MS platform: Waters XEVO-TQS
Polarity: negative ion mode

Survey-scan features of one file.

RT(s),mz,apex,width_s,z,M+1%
818,336.996,3.1e6,21,-,-
818,178.422,3.0e6,29,-,-
818,240.970,2.0e6,24,-,-
821,174.901,3.4e6,32,-,-
821,312.734,2.9e6,142,-,-
821,380.975,2.4e6,18,-,-
821,312.606,2.2e6,26,-,-
821,268.818,2.2e6,13,-,-
821,172.980,2.1e6,40,-,-
823,203.454,3.3e6,24,-,-
823,298.650,2.9e6,58,-,-
823,200.445,2.5e6,16,-,-
823,299.290,2.1e6,32,-,-
823,241.034,1.6e6,18,-,-
826,298.714,2.8e6,100,-,-
826,298.586,2.8e6,24,-,-
826,203.326,2.7e6,69,-,-
826,175.029,2.3e6,32,-,-
826,180.343,2.0e6,34,-,-
826,94.936,1.8e6,21,-,-
829,253.005,2.6e6,92,-,-
829,134.503,2.2e6,18,-,-
829,266.961,1.7e6,34,-,-
831,217.731,2.0e6,11,-,-
834,298.970,3.5e6,87,-,-
834,326.498,3.2e6,45,-,-
834,156.783,2.7e6,42,-,-
836,201.342,4.4e6,53,-,-
836,479.107,2.6e6,34,-,-
836,223.237,2.5e6,34,-,-
836,284.822,2.4e6,13,-,-
836,253.133,2.3e6,18,-,-
836,327.010,2.0e6,29,-,-
836,212.353,1.9e6,16,-,-
839,192.699,2.1e6,18,-,-
842,225.925,3.4e6,29,-,-
842,169.651,2.8e6,50,-,-
842,169.587,2.3e6,24,-,-
842,299.098,1.8e6,40,-,-
844,281.173,2.6e6,34,-,-
844,169.779,2.4e6,79,-,-
844,420.855,2.1e6,18,-,-
844,134.631,2.1e6,40,-,-
847,340.069,3.8e6,50,-,-
847,193.019,3.1e6,16,-,-
847,252.941,2.7e6,32,-,-
847,156.975,2.5e6,40,-,-
847,134.695,1.7e6,26,-,-
850,451.518,3.0e6,13,-,-
850,175.093,2.6e6,74,-,-
850,327.138,2.4e6,21,-,-
850,146.475,2.3e6,18,-,-
850,218.051,2.3e6,66,-,-
850,221.508,2.1e6,18,-,-
850,167.667,1.9e6,32,-,-
852,299.162,2.3e6,55,-,-
852,172.852,2.0e6,21,-,-
855,339.877,2.9e6,50,-,-
855,169.523,2.7e6,34,-,-
855,146.667,2.6e6,105,-,-
855,175.221,1.8e6,21,-,-
858,224.069,3.6e6,32,-,-
858,268.882,3.2e6,140,-,-
858,398.771,1.9e6,21,-,-
860,146.731,2.7e6,79,-,-
863,312.606,3.1e6,18,-,-
863,268.818,2.5e6,16,-,-
863,312.670,2.2e6,26,-,-
865,217.987,3.1e6,76,-,-
865,221.636,2.4e6,50,-,-
865,365.035,1.8e6,21,-,-
868,479.491,3.2e6,184,-,-
868,269.138,2.3e6,21,-,-
871,421.304,2.4e6,21,-,-
871,268.946,2.3e6,18,-,-
871,135.015,2.0e6,26,-,-
871,326.946,1.5e6,16,-,-
873,170.035,3.0e6,34,-,-
873,167.923,2.1e6,13,-,-
879,179.895,3.1e6,190,-,-
879,327.330,2.6e6,13,-,-
879,298.458,2.6e6,16,-,-
879,221.828,2.5e6,37,-,-
879,218.115,2.2e6,76,-,-
879,312.542,2.1e6,34,-,-
881,132.582,2.2e6,13,-,-
881,160.944,2.2e6,32,-,-
881,169.971,1.9e6,18,-,-
887,299.226,2.6e6,18,-,-
